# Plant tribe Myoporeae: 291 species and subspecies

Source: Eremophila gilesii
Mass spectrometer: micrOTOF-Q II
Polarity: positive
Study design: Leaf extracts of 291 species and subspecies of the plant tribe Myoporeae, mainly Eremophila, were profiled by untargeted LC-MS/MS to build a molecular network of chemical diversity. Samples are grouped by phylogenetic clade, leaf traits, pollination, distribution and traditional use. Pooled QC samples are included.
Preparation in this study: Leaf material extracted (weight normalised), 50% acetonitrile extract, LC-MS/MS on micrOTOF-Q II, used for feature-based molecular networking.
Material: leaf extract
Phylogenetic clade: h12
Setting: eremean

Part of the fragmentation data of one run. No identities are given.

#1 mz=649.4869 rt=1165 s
- 325.275=1000
- 307.225=287
- 326.278=236
- 308.228=88
- 139.113=60
- 617.442=57
- 169.121=56
- 123.114=52
- 289.247=47
- 193.189=46
- 127.119=42
- 183.165=40
- 356.282=34
- 95.086=33
- 117.077=33

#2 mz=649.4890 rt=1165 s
- 325.272=1000
- 307.230=455
- 326.278=222
- 139.111=104
- 308.224=88
- 289.237=75
- 271.262=50
- 169.114=40
- 127.111=32
- 326.218=31
- 277.257=31
- 309.247=31

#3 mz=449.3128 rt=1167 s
- 111.080=1000
- 303.234=526
- 123.117=187
- 304.237=169
- 285.220=135
- 83.087=121
- 109.102=117
- 121.102=103
- 135.115=97
- 321.243=90
- 95.086=83
- 112.081=81
- 187.144=74
- 149.133=72
- 107.087=67
- 267.208=65
- 81.070=61
- 175.148=59
- 257.222=57
- 93.070=51
- 147.121=50
- 159.122=49
- 133.101=48
- 205.163=41
- 193.165=40
- 247.167=40
- 225.163=39
- 163.145=38

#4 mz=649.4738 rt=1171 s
- 325.273=1000
- 307.227=418
- 326.279=220
- 139.111=87
- 308.229=71
- 123.115=50
- 289.256=48
- 167.104=45
- 151.112=34
- 149.130=32
- 290.256=31

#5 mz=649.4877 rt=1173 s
- 325.273=1000
- 307.230=299
- 326.276=273
- 308.226=114
- 139.111=102
- 289.249=71
- 169.120=60
- 123.116=51
- 271.207=39
- 167.109=35

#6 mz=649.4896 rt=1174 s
- 325.275=1000
- 307.228=260
- 326.274=221
- 139.112=70
- 308.228=67
- 123.118=40
- 327.275=40
- 167.106=34
- 289.232=33
- 169.122=32

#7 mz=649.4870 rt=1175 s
- 325.273=1000
- 307.226=371
- 326.279=216
- 139.108=91
- 123.115=64
- 308.235=41
- 289.247=38
- 167.110=36
- 271.216=35
- 127.112=34

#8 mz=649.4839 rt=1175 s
- 325.276=1000
- 307.230=322
- 326.276=215
- 139.110=93
- 308.231=60
- 289.243=52
- 167.103=47
- 123.119=46
- 289.211=34

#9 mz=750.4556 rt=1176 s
- 369.226=1000
- 347.220=286
- 365.234=280
- 370.223=168
- 315.193=113
- 733.412=113
- 347.271=108
- 734.465=85
- 366.242=79
- 333.206=76
- 349.253=76
- 348.237=69
- 367.252=68
- 335.217=65
- 351.219=64
- 371.220=60
- 289.217=59

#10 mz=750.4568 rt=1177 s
- 369.228=1000
- 347.225=475
- 365.236=474
- 370.219=246
- 333.210=183
- 315.195=144
- 351.227=128
- 733.459=125
- 366.230=103
- 293.159=84
- 734.446=76
- 213.112=75
- 297.183=75
- 348.239=73
- 289.214=66
- 155.107=65
- 559.209=58
- 315.245=57
- 371.242=54
- 149.171=53
- 684.440=53
- 246.985=47
- 369.799=46
- 367.275=45
- 334.201=44
- 715.438=44
- 208.151=43

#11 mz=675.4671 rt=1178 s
- 325.273=1000
- 339.250=753
- 319.230=441
- 335.218=307
- 657.469=215
- 303.237=199
- 321.239=174
- 658.480=136
- 337.260=129
- 301.221=116
- 322.250=98
- 305.242=93
- 340.258=91
- 175.145=86
- 353.226=82
- 320.242=81
- 271.205=78
- 289.236=77
- 675.473=77
- 255.219=74
- 285.216=73
- 326.284=73
- 307.245=69
- 201.188=68
- 303.314=67
- 317.218=67
- 273.227=66
- 639.477=66

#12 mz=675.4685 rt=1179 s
- 325.273=1000
- 339.254=884
- 319.228=539
- 657.465=350
- 321.240=288
- 303.228=269
- 335.215=253
- 301.209=194
- 658.460=186
- 340.294=152
- 353.236=127
- 302.222=118
- 337.243=115
- 183.139=114
- 657.586=111
- 326.278=110
- 255.209=95
- 340.258=95
- 321.293=93
- 322.242=93
- 320.231=92
- 307.256=83
- 163.151=81
- 271.257=80
- 273.218=80
- 336.217=80
- 305.263=75
- 318.214=74

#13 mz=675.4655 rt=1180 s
- 339.252=1000
- 325.273=755
- 319.227=484
- 657.475=389
- 321.244=344
- 301.214=227
- 340.254=205
- 335.219=190
- 303.234=146
- 658.478=130
- 326.279=110
- 337.237=98
- 307.264=89
- 322.250=73
- 353.233=70
- 659.493=70
- 291.233=66
- 289.254=63
- 320.229=61
- 123.115=58
- 658.613=57
- 302.220=54
- 149.137=49
- 273.218=49
- 173.111=48
- 177.165=46
- 275.245=46
- 255.206=43

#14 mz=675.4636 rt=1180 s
- 339.251=1000
- 325.271=806
- 319.225=644
- 657.463=582
- 658.470=486
- 321.245=362
- 301.211=240
- 340.257=240
- 303.229=236
- 335.230=210
- 320.232=137
- 675.465=130
- 337.236=108
- 326.286=105
- 639.460=105
- 231.130=86
- 109.100=79
- 183.133=79
- 322.249=70
- 307.303=69
- 307.262=68
- 163.143=66
- 659.463=66
- 302.222=63
- 199.153=61
- 135.116=60
- 123.117=55
- 165.126=55

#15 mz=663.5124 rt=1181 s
- 325.272=1000
- 321.237=230
- 326.271=192
- 322.247=125
- 339.241=116
- 121.099=94
- 183.134=93
- 305.244=92
- 436.187=67
- 225.178=64
- 644.515=63
- 155.149=61
- 165.130=59
- 323.219=57
- 307.271=56
- 319.226=53
- 139.109=50
- 135.121=49
- 304.226=49

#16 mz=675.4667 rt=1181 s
- 339.253=1000
- 319.227=552
- 657.471=542
- 325.272=527
- 321.240=432
- 658.492=225
- 340.257=203
- 335.216=202
- 301.216=198
- 303.234=121
- 320.226=121
- 320.258=103
- 353.230=80
- 304.237=80
- 639.463=75
- 273.220=72
- 123.115=70
- 286.229=70
- 326.279=66
- 321.329=64
- 179.135=56
- 659.477=54
- 307.257=52
- 273.261=50
- 323.259=49
- 274.232=47
- 81.065=47
- 336.219=47

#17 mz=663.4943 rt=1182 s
- 325.273=1000
- 326.272=281
- 321.249=256
- 339.244=137
- 303.242=133
- 289.252=95
- 127.117=87
- 107.080=86
- 307.277=85
- 139.112=83
- 183.131=57
- 304.233=55
- 313.256=54

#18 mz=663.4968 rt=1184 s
- 325.273=1000
- 326.280=249
- 321.241=238
- 307.257=88
- 303.227=86
- 139.110=85
- 339.252=78
- 289.255=73
- 340.257=55
- 327.278=55
- 322.253=51
- 121.103=46
- 153.135=38
- 271.243=38
- 167.096=37
- 341.261=35
- 183.139=35
- 151.141=32
- 138.136=30
- 187.150=30

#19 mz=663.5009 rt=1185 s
- 325.273=1000
- 321.244=245
- 326.272=202
- 307.258=92
- 139.111=79
- 339.257=68
- 322.251=65
- 303.247=57
- 165.127=56
- 289.248=53
- 304.235=43
- 340.256=39
- 187.148=37
- 123.118=35
- 307.331=35
- 121.102=31

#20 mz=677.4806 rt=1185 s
- 325.275=1000
- 339.254=812
- 321.242=585
- 335.223=269
- 303.237=244
- 340.254=212
- 319.230=208
- 322.244=201
- 353.236=139
- 326.276=132
- 195.147=125
- 658.483=117
- 658.576=97
- 307.255=94
- 657.465=94
- 183.139=91
- 199.132=87
- 326.334=86
- 147.112=85
- 127.112=82
- 285.221=82
- 107.085=80
- 123.114=76
- 305.242=72
- 289.251=66
- 304.260=64
- 341.266=61
- 271.235=56

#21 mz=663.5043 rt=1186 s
- 325.273=1000
- 321.242=281
- 326.281=259
- 303.225=117
- 322.248=97
- 307.276=96
- 339.253=87
- 183.136=45
- 139.109=43
- 289.259=41
- 165.125=38
- 327.281=38
- 272.269=30

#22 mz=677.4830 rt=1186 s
- 325.273=1000
- 339.253=673
- 321.242=373
- 335.226=202
- 303.231=200
- 340.255=156
- 326.272=124
- 658.471=122
- 322.243=116
- 319.227=109
- 657.477=97
- 183.138=92
- 127.111=83
- 336.230=75
- 341.255=70
- 304.234=67
- 181.114=67
- 353.236=63
- 307.272=62
- 199.129=60
- 163.148=53
- 301.211=53
- 137.131=49
- 167.107=45
- 267.197=44
- 255.203=43
- 139.110=42
- 161.113=42

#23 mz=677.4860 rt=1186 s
- 325.272=1000
- 339.251=711
- 321.241=462
- 303.223=230
- 340.255=225
- 335.220=188
- 326.283=141
- 127.113=135
- 322.244=118
- 303.276=117
- 183.137=84
- 319.226=67
- 659.451=65
- 336.223=64
- 165.127=62
- 658.463=62
- 289.279=61
- 320.236=58
- 227.182=52
- 307.264=52
- 304.254=50
- 323.264=49
- 353.234=49
- 199.127=48
- 133.106=44
- 169.115=43
- 308.270=43
- 341.258=42

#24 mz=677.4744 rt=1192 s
- 339.252=1000
- 321.242=657
- 340.255=367
- 303.234=221
- 322.246=140
- 325.276=132
- 335.221=88
- 322.295=80
- 183.141=72
- 139.114=65
- 325.338=54
- 341.261=49
- 304.224=43
- 305.235=43
- 147.117=40
- 326.281=34
- 659.460=34
- 121.102=34
- 320.222=33
- 137.132=31

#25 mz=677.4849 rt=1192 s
- 339.253=1000
- 321.243=525
- 340.255=295
- 303.233=163
- 325.270=153
- 322.244=113
- 139.109=102
- 323.251=79
- 341.263=79
- 183.139=64
- 285.221=42
- 335.215=42
- 165.129=39
- 319.227=38
- 304.238=33

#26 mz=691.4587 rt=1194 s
- 339.253=1000
- 353.231=901
- 340.249=293
- 321.241=188
- 354.233=173
- 303.233=164
- 319.227=135
- 335.217=130
- 304.246=123
- 354.281=123
- 335.279=108
- 285.232=107
- 673.446=100
- 163.086=79
- 255.203=72
- 676.435=69
- 321.288=68
- 199.094=67
- 317.226=67
- 318.216=65
- 322.253=63
- 218.210=62
- 365.237=62
- 320.231=57
- 109.063=55
- 339.420=55

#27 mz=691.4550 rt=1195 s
- 353.233=1000
- 339.254=811
- 354.230=197
- 321.237=187
- 303.227=106
- 340.266=102
- 335.212=92
- 336.218=91
- 123.119=80
- 317.212=80
- 305.215=68
- 303.283=67
- 304.241=67
- 320.232=60
- 156.138=57
- 184.098=56
- 337.237=54
- 323.252=53
- 353.378=51
- 217.158=50
- 181.095=48
- 673.469=48
- 199.105=46
- 674.404=46
- 319.234=42
- 267.194=41
- 271.238=41
- 689.470=41

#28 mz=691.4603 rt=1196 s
- 339.255=1000
- 353.232=944
- 354.236=191
- 340.258=189
- 321.240=171
- 303.234=114
- 319.226=112
- 335.222=109
- 317.209=63
- 299.205=50
- 657.469=45
- 673.464=43
- 199.091=42
- 336.223=42
- 322.254=40
- 371.237=40
- 355.246=36
- 353.355=34
- 181.134=31
- 341.271=30

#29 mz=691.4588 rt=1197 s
- 353.231=1000
- 339.253=838
- 340.253=215
- 354.236=186
- 321.245=148
- 303.229=131
- 319.224=127
- 335.218=74
- 317.212=64
- 673.487=43
- 299.191=42
- 322.253=42
- 285.217=40
- 199.104=40
- 109.100=38
- 135.117=37
- 289.206=36
- 304.247=35
- 181.085=35
- 355.240=30

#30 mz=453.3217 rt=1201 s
- 219.175=1000
- 201.163=720
- 189.166=564
- 149.131=386
- 121.101=385
- 407.333=362
- 247.169=333
- 435.325=315
- 187.146=312
- 235.168=310
- 109.101=292
- 205.156=292
- 203.178=263
- 303.230=229
- 95.087=220
- 163.111=220
- 107.085=219
- 133.100=217
- 177.167=198
- 202.171=198
- 119.085=193
- 453.325=188
- 231.170=177
- 161.131=174
- 191.179=164
- 408.338=162
- 163.145=158
- 220.179=151

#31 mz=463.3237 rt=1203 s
- 125.096=1000
- 303.231=266
- 111.080=231
- 123.117=138
- 321.241=122
- 107.082=113
- 126.098=101
- 285.224=81
- 135.115=78
- 153.089=68
- 304.238=65
- 81.070=63
- 181.082=55
- 95.084=47
- 149.131=44
- 286.212=43
- 267.211=43
- 177.127=42
- 317.207=42
- 109.101=40
- 275.236=40
- 97.098=39
- 300.201=38
- 147.113=37
- 163.146=37
- 182.109=35
- 121.103=34
- 133.112=34

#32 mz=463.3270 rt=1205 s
- 125.096=1000
- 303.231=312
- 123.117=108
- 304.237=84
- 321.243=78
- 126.099=77
- 107.085=72
- 285.221=72
- 109.100=69
- 95.087=62
- 121.101=59
- 257.223=55
- 81.068=47
- 322.246=45
- 111.081=43
- 267.211=42
- 149.133=40
- 175.149=39
- 161.134=38
- 97.102=38
- 133.099=35
- 135.118=35
- 83.084=35
- 163.150=35
- 173.133=32
- 137.096=32
- 159.117=31
- 119.086=31

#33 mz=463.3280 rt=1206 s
- 125.096=1000
- 303.231=455
- 285.220=126
- 123.117=120
- 321.240=101
- 304.232=89
- 126.098=84
- 107.086=65
- 267.212=64
- 221.153=46
- 95.085=46
- 109.103=44
- 81.069=43
- 147.116=43
- 135.116=39
- 111.080=38
- 275.235=36
- 97.100=36
- 121.101=35
- 173.131=35
- 322.245=34
- 124.120=34
- 149.134=31
- 257.223=30

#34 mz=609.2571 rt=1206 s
- 591.267=1000
- 592.268=540
- 607.238=421
- 549.261=382
- 352.241=281
- 577.222=250
- 552.915=246
- 592.345=246
- 319.249=241
- 504.266=237
- 550.268=232
- 255.098=224
- 488.304=219

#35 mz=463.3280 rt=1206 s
- 125.097=1000
- 303.231=355
- 123.117=101
- 285.221=93
- 321.241=89
- 304.233=71
- 126.101=65
- 107.087=64
- 121.101=64
- 95.087=45
- 267.210=42
- 109.103=41
- 193.156=39
- 81.070=36
- 322.242=35
- 257.222=34
- 145.099=33
- 173.136=33
- 147.120=33
- 221.154=32
- 135.118=31
- 175.148=31

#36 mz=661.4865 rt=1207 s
- 301.217=1000
- 643.499=614
- 319.230=491
- 307.267=485
- 325.277=363
- 283.204=330
- 625.476=291
- 644.487=273
- 289.252=218
- 339.254=215
- 626.475=214
- 109.101=203
- 271.243=189
- 302.216=181
- 320.226=160
- 308.272=150
- 337.236=144
- 273.216=142
- 303.227=123
- 323.264=110
- 305.248=109
- 644.592=107
- 95.086=105
- 147.118=101
- 321.245=100
- 645.504=100
- 284.204=79
- 231.159=77

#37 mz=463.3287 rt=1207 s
- 125.097=1000
- 303.231=333
- 285.221=120
- 321.242=97
- 123.118=93
- 304.233=92
- 126.099=71
- 107.084=69
- 161.130=57
- 109.101=54
- 121.102=51
- 267.207=48
- 147.115=47
- 95.086=44
- 133.102=41
- 135.118=37
- 81.071=35
- 257.230=35
- 187.149=33
- 163.149=32

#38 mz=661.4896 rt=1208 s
- 301.216=1000
- 643.490=782
- 319.227=758
- 307.262=662
- 644.500=457
- 625.481=354
- 308.269=264
- 289.253=254
- 320.232=225
- 325.273=192
- 283.210=188
- 302.223=158
- 626.482=157
- 645.493=138
- 271.244=135
- 273.217=135
- 305.248=126
- 255.216=122
- 339.256=118
- 337.237=116
- 303.241=98
- 95.089=95
- 321.223=94
- 321.266=94
- 201.161=89
- 326.283=86
- 189.163=77
- 275.197=72

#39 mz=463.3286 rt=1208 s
- 125.097=1000
- 303.233=359
- 126.099=105
- 321.243=99
- 304.235=99
- 107.085=97
- 285.221=94
- 123.118=88
- 267.208=58
- 109.103=53
- 135.118=52
- 147.120=44
- 83.085=43
- 95.087=43
- 121.100=41
- 81.069=39
- 163.147=39
- 175.148=38
- 149.131=38
- 133.104=35
- 187.148=34
- 257.218=33

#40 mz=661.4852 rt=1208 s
- 301.217=1000
- 307.261=755
- 643.489=611
- 319.228=510
- 644.492=401
- 625.482=303
- 289.252=235
- 302.217=192
- 325.273=164
- 626.478=157
- 283.203=153
- 308.270=150
- 255.211=132
- 337.243=121
- 273.222=118
- 320.234=99
- 123.121=87
- 271.241=78
- 626.550=74
- 163.148=73
- 201.163=70
- 121.098=66
- 303.232=66
- 321.235=64
- 149.133=62
- 81.070=60
- 257.219=59
- 165.126=57

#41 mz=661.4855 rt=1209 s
- 301.216=1000
- 643.495=635
- 307.265=625
- 319.226=505
- 644.495=291
- 625.486=200
- 289.253=188
- 302.221=151
- 325.277=138
- 320.222=130
- 283.202=117
- 308.268=116
- 626.476=116
- 271.239=111
- 273.224=98
- 109.102=97
- 337.233=97
- 645.494=83
- 339.257=67
- 123.118=66
- 175.150=63
- 255.220=63
- 107.086=60
- 121.100=57
- 321.221=50
- 272.252=47
- 305.240=47
- 95.085=46

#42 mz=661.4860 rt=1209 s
- 301.216=1000
- 307.262=839
- 643.492=795
- 319.226=543
- 644.489=365
- 625.479=326
- 302.218=283
- 325.274=178
- 308.268=177
- 320.227=140
- 273.224=135
- 283.206=134
- 289.254=133
- 255.208=133
- 271.242=109
- 337.237=106
- 626.484=102
- 175.148=99
- 109.099=95
- 123.115=89
- 135.118=75
- 107.084=70
- 321.239=68
- 149.133=65
- 81.068=62
- 290.253=61
- 245.151=58
- 339.252=58

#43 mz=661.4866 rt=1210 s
- 301.216=1000
- 307.263=772
- 643.493=643
- 319.227=551
- 625.484=309
- 644.495=293
- 302.221=283
- 308.266=175
- 626.480=168
- 289.253=151
- 283.205=118
- 325.274=116
- 271.242=107
- 255.213=106
- 320.229=97
- 273.218=92
- 645.500=89
- 337.236=87
- 95.086=70
- 121.100=68
- 303.225=66
- 123.117=63
- 109.102=54
- 339.253=52
- 326.273=51
- 272.243=48
- 290.249=48
- 175.151=45

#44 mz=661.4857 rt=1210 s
- 301.216=1000
- 307.264=690
- 319.227=613
- 643.493=583
- 625.477=308
- 644.493=290
- 302.219=220
- 626.475=182
- 283.204=161
- 308.266=160
- 289.250=149
- 325.272=124
- 273.227=115
- 320.229=96
- 255.206=92
- 337.239=90
- 271.243=83
- 661.494=83
- 645.486=76
- 109.101=72
- 107.083=64
- 303.229=55
- 607.475=48
- 147.117=48
- 121.104=48
- 339.253=46
- 95.091=46
- 135.117=45

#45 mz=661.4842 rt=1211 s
- 301.217=1000
- 307.262=766
- 643.491=686
- 319.227=594
- 644.495=327
- 625.485=318
- 302.219=216
- 289.256=174
- 283.209=162
- 626.480=161
- 325.268=153
- 308.262=141
- 337.236=131
- 271.244=120
- 123.115=120
- 273.222=99
- 320.229=97
- 255.211=89
- 81.068=63
- 339.252=60
- 95.084=59
- 109.101=59
- 163.147=58
- 175.149=58
- 135.118=54
- 645.490=53
- 323.259=52
- 627.496=52

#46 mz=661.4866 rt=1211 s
- 301.217=1000
- 307.262=749
- 643.492=733
- 319.227=652
- 644.492=370
- 625.478=305
- 302.220=241
- 308.267=190
- 283.205=184
- 626.486=161
- 271.241=155
- 289.251=144
- 320.231=138
- 325.275=123
- 339.254=122
- 273.221=111
- 255.216=108
- 149.132=106
- 337.241=96
- 95.085=86
- 109.102=76
- 305.250=71
- 81.069=70
- 175.147=66
- 135.115=65
- 123.117=63
- 161.131=60
- 321.243=57

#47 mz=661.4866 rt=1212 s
- 301.215=1000
- 307.264=776
- 643.494=655
- 319.229=582
- 625.481=333
- 644.496=315
- 302.221=288
- 289.253=171
- 320.232=161
- 308.267=154
- 283.207=143
- 339.249=139
- 626.475=137
- 325.272=134
- 271.242=132
- 273.221=117
- 255.213=112
- 337.234=102
- 109.099=100
- 161.132=91
- 323.262=74
- 645.500=70
- 305.243=67
- 149.132=59
- 607.476=54
- 123.117=53
- 303.228=52
- 135.115=51

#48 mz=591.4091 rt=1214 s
- 411.358=1000
- 412.365=417
- 429.366=153
- 413.352=98
- 430.408=74
- 307.207=57
- 167.177=55
- 303.229=48

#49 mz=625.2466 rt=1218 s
- 538.251=1000
- 608.256=671
- 565.245=642
- 566.270=590
- 566.221=509
- 607.242=503
- 521.264=393
- 581.396=387
- 261.141=330
- 581.265=318
- 548.247=312

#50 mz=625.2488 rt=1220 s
- 607.256=1000
- 608.262=833
- 565.246=775
- 566.262=654
- 538.270=575
- 581.277=313
- 539.246=283
- 269.233=225
- 249.191=217
- 498.355=217
- 608.401=217
- 229.165=213
- 431.670=204
- 466.258=204
- 537.230=204

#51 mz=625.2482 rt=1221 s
- 565.249=1000
- 538.262=832
- 608.260=823
- 538.332=743
- 539.227=673
- 548.227=664
- 581.281=664
- 607.228=664
- 319.214=637
- 539.326=619
- 567.221=593
- 536.245=522
- 493.200=478
- 161.088=460
- 263.238=451
- 558.366=451
- 609.257=442
- 321.349=434
